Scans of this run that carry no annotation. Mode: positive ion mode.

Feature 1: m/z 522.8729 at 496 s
184.0776	963
389.2535	999

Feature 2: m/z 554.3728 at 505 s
186.1288	29
389.2516	32
505.3422	29
551.3587	31
551.8627	37
554.3726	999

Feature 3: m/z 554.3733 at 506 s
117.0916	18
203.1158	15
389.2567	28
447.2916	15
505.3368	35
551.3651	33
552.3580	17
554.3738	999

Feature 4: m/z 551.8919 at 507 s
117.0890	480
313.1935	717
331.2102	790
389.2579	768
447.2955	999
505.3392	672

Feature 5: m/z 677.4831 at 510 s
184.0737	52
677.4831	999

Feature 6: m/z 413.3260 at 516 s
337.2104	146
339.2203	75
355.2098	41
413.3258	999

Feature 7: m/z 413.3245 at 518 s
125.0023	54
163.0175	67
337.2058	171
338.2045	81
339.2179	177
355.2210	54
357.2210	100
413.3271	999

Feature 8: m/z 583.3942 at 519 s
389.2509	21
505.3329	38
558.0200	43
583.3949	999

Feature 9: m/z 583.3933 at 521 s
117.0940	15
389.2439	11
447.2953	34
505.3334	16
558.0154	28
563.3771	13
583.3943	999

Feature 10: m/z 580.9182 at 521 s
157.1194	554
175.1347	999
313.1996	415
339.2232	480
389.2559	959
447.2920	955
504.3404	396
505.3333	599
577.5143	564
579.3563	623

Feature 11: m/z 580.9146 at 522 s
117.0923	490
175.1335	490
233.1780	412
331.2083	367
389.2580	710
447.2929	999
505.3394	861
563.3752	376
577.8781	481
579.3539	486

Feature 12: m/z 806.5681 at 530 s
146.9825	927
164.9927	62
184.0741	143
396.2906	84
414.3061	107
504.3551	65
550.2953	60
601.5272	221
602.5284	106
603.5359	57
621.4886	68
623.5027	728
624.5055	315
625.5157	155
708.5648	107
709.5647	107
726.5677	53
747.4946	474
748.4968	273
749.5094	140
804.5460	65
806.5596	999

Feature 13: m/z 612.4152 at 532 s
283.2663	27
313.2065	32
447.2893	45
612.4145	999

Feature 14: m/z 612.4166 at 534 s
283.2687	18
331.2164	17
389.2511	25
447.3060	30
505.3374	21
612.4147	999

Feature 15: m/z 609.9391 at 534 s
117.0928	700
157.1254	605
175.1310	766
186.1235	598
299.2992	605
371.2404	751
447.2946	904
505.3360	999
563.3795	766

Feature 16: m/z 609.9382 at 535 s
117.0894	729
175.1350	540
283.2697	427
313.1956	410
331.2071	432
389.2486	675
447.2921	999
448.3030	416
505.3353	626
603.4022	491

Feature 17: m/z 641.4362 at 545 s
283.2679	35
389.2496	33
505.3365	26
641.4372	999

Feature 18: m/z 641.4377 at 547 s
117.0910	23
157.1014	12
175.1326	17
311.3011	14
389.2535	27
447.2973	25
448.2971	13
505.3405	17
641.4376	999

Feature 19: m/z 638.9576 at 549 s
117.0919	709
157.1036	468
186.1238	374
283.2656	468
331.2091	404
389.2519	748
447.2946	999
505.3356	605
506.3391	532
563.3848	468
621.4233	468

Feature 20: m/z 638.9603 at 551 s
283.2676	901
447.2959	901
505.3404	999

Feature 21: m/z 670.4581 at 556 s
175.1351	37
575.5047	168
576.5090	71
667.4116	85
670.4562	999

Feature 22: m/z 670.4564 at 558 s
186.1231	16
263.2403	17
575.5078	62
576.5099	33
667.4047	36
668.4043	25
670.4580	999

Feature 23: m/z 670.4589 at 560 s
117.0921	39
337.2789	13
447.2899	20
505.3343	16
575.5018	47
576.5005	12
667.4107	31
670.4583	999

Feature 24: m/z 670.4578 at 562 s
117.0896	17
157.1044	15
157.1260	12
313.2750	13
331.2058	11
389.2473	12
447.2851	18
505.3426	26
575.5079	52
576.5046	17
621.4196	15
667.4047	25
668.3947	13
670.4593	999

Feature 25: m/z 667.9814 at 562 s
115.0761	474
175.1315	824
283.2640	668
389.2529	730
447.2920	818
575.5038	656
621.4127	587
622.0299	999

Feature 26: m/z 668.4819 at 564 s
311.2947	920
389.2503	723
505.3292	662
575.5079	766
622.0358	999

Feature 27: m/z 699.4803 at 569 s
183.0423	36
265.2536	34
313.2755	29
337.2793	35
447.2874	29
524.4708	48
575.5043	110
576.5059	88
577.5172	30
598.4976	28
599.4974	54
601.5200	108
602.5251	53
603.5216	50
699.4800	999

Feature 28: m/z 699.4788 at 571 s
117.0920	15
155.0098	18
263.2008	16
263.2408	24
265.2533	19
313.2715	16
389.2478	21
447.2932	20
505.3369	21
524.4751	16
563.3767	21
575.5015	59
576.5119	39
598.5092	21
599.5102	30
600.5021	18
601.5208	42
602.5220	22
699.4788	999

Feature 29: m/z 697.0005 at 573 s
95.0852	241
175.1275	177
186.1263	172
263.2385	224
389.2552	304
447.2964	344
505.3457	201
523.4763	999
524.4781	293
563.3773	199
575.5087	655
597.4918	371
599.5052	686
601.5237	838
602.5048	185
695.4616	197

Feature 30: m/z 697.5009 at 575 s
263.2374	221
337.2727	207
389.2525	204
523.4764	668
524.4745	260
575.5092	999
576.5053	224
597.4843	462
599.5027	593
600.5080	190
601.5209	630
602.5175	192
694.4554	275
695.4627	211

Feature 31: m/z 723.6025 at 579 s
148.9999	85
184.0726	65
239.2331	32
265.2557	37
309.2977	42
549.4896	70
550.4983	48
551.5032	124
552.5090	38
575.5052	31
576.5092	28
578.5332	41
579.5248	74
597.4902	65
598.4902	36
599.5012	179
600.5086	51
601.5118	64
623.4990	45
723.6040	999

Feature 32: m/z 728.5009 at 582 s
117.0911	33
149.1358	39
183.0430	32
184.0748	160
308.2953	30
337.2745	51
447.2939	32
505.3491	25
563.3771	29
577.5092	50
599.5092	133
600.5106	99
601.5222	106
602.5206	43
728.5021	999

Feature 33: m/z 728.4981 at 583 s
121.1012	14
137.1294	14
175.1410	21
183.0406	27
184.0735	83
186.1248	24
337.2722	27
389.2542	16
505.3279	16
577.5162	31
599.5087	82
600.5079	57
601.5215	80
602.5238	26
603.5374	28
679.4595	19
728.5008	999

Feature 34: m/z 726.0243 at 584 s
117.0899	249
148.9943	393
183.0404	255
184.0731	302
239.2376	230
263.2351	152
308.2948	201
551.5070	717
552.5046	160
597.4880	275
599.5077	999
600.4621	232
600.5139	444
601.5222	701
602.5228	360
603.5332	234
621.4266	187
625.5248	173
722.5909	232
723.4913	541
723.5994	345
724.4999	321

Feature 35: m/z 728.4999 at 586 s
81.0659	11
107.0871	12
115.0782	11
117.0890	20
157.1042	19
175.1337	19
184.0736	49
263.2416	11
337.1049	11
337.2751	14
447.2960	30
506.3367	11
577.5250	25
589.5259	11
599.5024	62
600.5057	50
601.5223	54
602.5156	23
679.4644	17
728.4982	999

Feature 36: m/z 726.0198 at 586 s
110.1004	203
117.0924	215
148.9958	687
157.1048	223
175.1317	308
306.2783	298
337.2741	354
339.2879	173
389.2491	215
447.2941	406
551.5018	750
552.4993	265
575.5168	181
597.4847	563
598.4924	293
599.5140	961
600.5023	649
601.5180	999
602.5291	519
621.4278	167
723.4890	259
724.5009	370

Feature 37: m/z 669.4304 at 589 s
311.2997	48
573.4779	50
575.5056	167
576.5120	74
646.4279	65
646.9312	104
666.1929	40
667.4086	185
669.4292	999

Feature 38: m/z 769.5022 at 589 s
164.0086	33
176.9921	28
184.0741	321
195.0033	999
196.0061	47
263.2375	33
306.2814	29
459.2481	46
460.2479	27
575.5089	153
576.5052	60
577.5159	29
597.4845	69
598.4890	35
599.4986	34
603.5399	33
604.5430	24
629.5530	209
630.5593	91
723.4962	20
766.5323	33
769.5005	266

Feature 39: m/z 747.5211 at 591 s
95.0866	39
109.1008	46
123.1164	39
135.1176	27
137.1338	28
148.9951	40
184.0738	577
195.0034	34
239.2365	67
263.2354	60
306.2778	43
308.2953	198
309.2975	47
313.2746	60
337.2758	75
339.2908	26
575.5051	999
576.5076	371
577.5163	105
603.5369	502
604.5400	245
605.5453	81

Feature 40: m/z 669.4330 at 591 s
311.2925	57
575.5090	277
622.0259	65
646.4420	51
666.1989	45
667.4054	136
669.4329	999

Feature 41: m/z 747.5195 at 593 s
95.0866	44
109.1017	29
123.1167	29
149.0003	26
184.0742	413
195.0040	29
239.2380	59
263.2362	48
306.2794	37
308.2946	182
309.3015	56
310.3105	27
313.2740	70
314.2771	23
337.2724	78
338.2785	22
575.5043	999
576.5089	413
577.5170	73
603.5366	402
604.5402	185
605.5438	62

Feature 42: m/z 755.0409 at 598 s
124.9995	17
184.0736	999
185.0769	38
603.5311	10

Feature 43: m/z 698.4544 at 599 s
109.0994	33
183.0395	36
239.2386	32
263.2376	38
265.2523	35
313.2736	49
337.2762	41
417.2471	30
573.4891	40
575.5042	414
576.5095	183
597.4905	81
598.4847	28
599.5073	99
600.5132	78
601.5157	167
602.5331	35
603.5413	46
646.4391	29
675.4500	64
695.4672	43
698.4515	999

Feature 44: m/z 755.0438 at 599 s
125.0009	17
184.0740	999
185.0777	41
603.5345	13

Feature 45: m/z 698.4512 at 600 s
87.0450	27
109.1026	32
155.0120	28
265.2519	30
313.2734	42
337.2729	47
573.4894	62
575.5027	455
576.5111	152
577.5144	42
597.4872	61
598.4905	52
599.5096	92
600.5130	58
601.5183	158
602.5276	81
603.5327	48
675.4464	76
675.9515	61
676.4509	48
695.4722	32
698.4537	999

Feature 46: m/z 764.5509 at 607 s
99.0806	31
108.0850	44
115.0751	26
117.0930	41
125.0000	26
175.1335	46
184.0742	711
185.0770	117
186.0803	32
195.0034	999
233.1735	37
239.2367	31
263.2411	41
313.2757	28
457.2357	111
575.5058	517
576.5099	168
577.5178	59
597.4846	116
761.5869	54
762.5952	50
762.6235	49

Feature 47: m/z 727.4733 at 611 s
95.0832	32
123.1188	37
148.9999	97
183.0412	59
306.2801	40
337.2752	89
552.4831	34
575.5115	32
591.5318	38
598.4927	81
599.5042	260
600.5101	80
601.5235	231
602.5224	155
603.5360	77
704.4610	84
704.9721	53
724.5012	103
725.5057	39
727.4727	999

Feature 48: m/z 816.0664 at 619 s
184.0734	271
185.0764	17
331.2086	14
347.1707	15
389.2547	18
447.2899	15
679.4595	13
737.5141	14
812.5951	16
813.6161	37
814.5557	46
816.0624	999

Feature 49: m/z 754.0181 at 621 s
87.0475	15
125.0003	21
148.9963	15
184.0740	999
185.0759	25
263.2414	13
337.1700	20
575.4984	15
576.5001	13
579.5128	14
733.9951	13
750.4996	22
751.5219	14

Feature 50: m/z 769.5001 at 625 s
95.0858	11
123.1154	10
125.0014	13
176.9945	18
184.0736	851
185.0777	31
195.0034	999
196.0058	40
197.0096	13
263.2356	10
306.2805	17
415.2182	12
513.2551	20
575.5052	195
576.5034	50
577.5178	24
597.4868	73
598.4917	36
629.5536	16
769.5032	280

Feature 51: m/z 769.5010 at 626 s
125.0008	17
176.9933	36
184.0737	838
185.0785	35
195.0033	999
196.0064	41
197.0094	17
239.2401	15
263.2343	13
306.2820	18
415.2232	14
513.2560	13
575.5056	167
576.5114	66
577.5099	28
597.4884	91
598.4916	42
599.4955	13
599.5152	13
629.5535	25
630.5583	16
769.5020	307

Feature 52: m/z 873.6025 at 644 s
117.0913	36
157.1063	22
175.1319	42
233.1772	18
283.9986	16
313.1996	19
438.2886	18
447.2932	25
467.8135	22
496.3258	19
505.3405	29
554.8665	20
563.3823	20
575.5080	19
612.4214	17
621.4161	28
679.4660	28
737.5105	24
796.5520	18
871.6258	16
871.7347	37
873.6038	999

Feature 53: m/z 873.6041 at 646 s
87.0437	13
115.0751	13
175.1324	27
233.1766	15
313.1976	13
389.2628	27
409.2677	13
438.2854	26
447.2955	33
505.3394	25
525.3490	15
563.3769	21
575.5073	17
612.4120	16
621.4171	16
679.4648	17
737.5139	22
738.5120	15
795.5580	14
853.5894	18
854.5975	14
873.6036	999

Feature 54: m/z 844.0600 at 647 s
87.0465	25
200.1202	15
417.2448	30
475.2957	25
533.3323	27
534.3395	23
575.5039	20
591.3671	33
592.3477	13
599.4956	17
600.5067	12
649.4155	29
707.4547	13
723.4918	18
765.5016	22
782.5662	20
783.5751	29
820.5433	34
821.0395	13
841.0779	12
841.5836	28
844.0580	999

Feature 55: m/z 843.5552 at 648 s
87.0437	23
99.0801	9
146.9815	9
157.1227	13
171.1064	9
175.1320	10
229.1405	12
417.2486	24
475.2933	14
533.3354	13
577.5162	9
591.3742	25
592.3817	9
649.4163	17
707.4528	11
708.4656	9
724.5065	9
765.4940	13
782.5632	33
841.5656	15
843.5557	999

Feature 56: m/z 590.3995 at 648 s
587.5504	162
588.5469	65
590.3998	999

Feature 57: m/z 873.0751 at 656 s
117.0918	26
177.1220	16
200.1163	16
203.1334	14
380.2479	16
417.2500	26
438.2905	34
467.3180	20
475.2908	27
525.3508	20
533.3310	30
554.3720	19
591.3737	39
649.4188	27
707.4767	24
708.4510	19
765.4919	28
823.5397	22
849.5748	16
850.0687	23
871.1088	17
873.0792	999

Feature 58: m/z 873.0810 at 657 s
87.0447	25
99.0804	14
117.0899	17
184.0757	14
417.2422	21
438.2913	21
467.3110	19
475.2940	31
496.3371	17
525.3607	13
533.3326	25
534.3378	12
575.5026	17
591.3771	17
649.4148	26
650.4320	14
670.4572	12
707.4579	30
765.5054	23
823.5361	20
870.5969	15
873.0790	999

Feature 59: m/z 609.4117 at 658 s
280.2619	43
297.2903	28
310.3142	39
409.2675	30
447.2961	26
607.5372	29
609.4147	999

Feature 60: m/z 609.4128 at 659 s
279.2675	23
280.2685	21
311.3141	22
389.2554	21
409.2692	23
438.2858	32
563.3749	26
563.5639	22
607.5289	25
609.4150	999

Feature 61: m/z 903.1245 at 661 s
99.8541	14
117.0921	20
157.1032	21
175.1357	16
186.1233	29
305.9774	15
447.2930	23
505.3396	30
563.3762	18
575.4987	21
621.4249	38
679.4709	23
737.5060	27
738.5120	16
795.5412	13
853.5939	17
899.6230	13
900.6346	17
901.6083	72
903.1277	999

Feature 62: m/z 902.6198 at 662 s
175.1315	22
186.1239	20
273.1813	22
564.3925	16
621.4219	22
679.4535	20
737.5121	23
899.6313	27
900.2868	19
900.6177	15
902.6235	999

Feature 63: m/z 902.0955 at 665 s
87.0428	20
88.0498	27
99.0833	24
159.1413	19
175.1344	19
417.2433	41
448.2950	24
475.2877	20
591.3693	26
649.3871	28
707.4386	24
899.6230	37
899.9462	38
900.1245	20
902.0979	999

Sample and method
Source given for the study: food metagenome
MS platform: maXis
Study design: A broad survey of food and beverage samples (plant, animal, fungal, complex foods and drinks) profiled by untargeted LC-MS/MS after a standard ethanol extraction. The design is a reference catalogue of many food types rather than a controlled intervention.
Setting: solid material, frozen
Food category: food_source_complex
Extract: ethanol-water (19:1)
Material: Pizza_cheese_from_restaurant_or_fast_food_NS_as_to_type_of_crust
Method: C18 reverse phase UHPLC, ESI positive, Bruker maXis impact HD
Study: GFOP - Food - Beverage - Data set 1
Tags: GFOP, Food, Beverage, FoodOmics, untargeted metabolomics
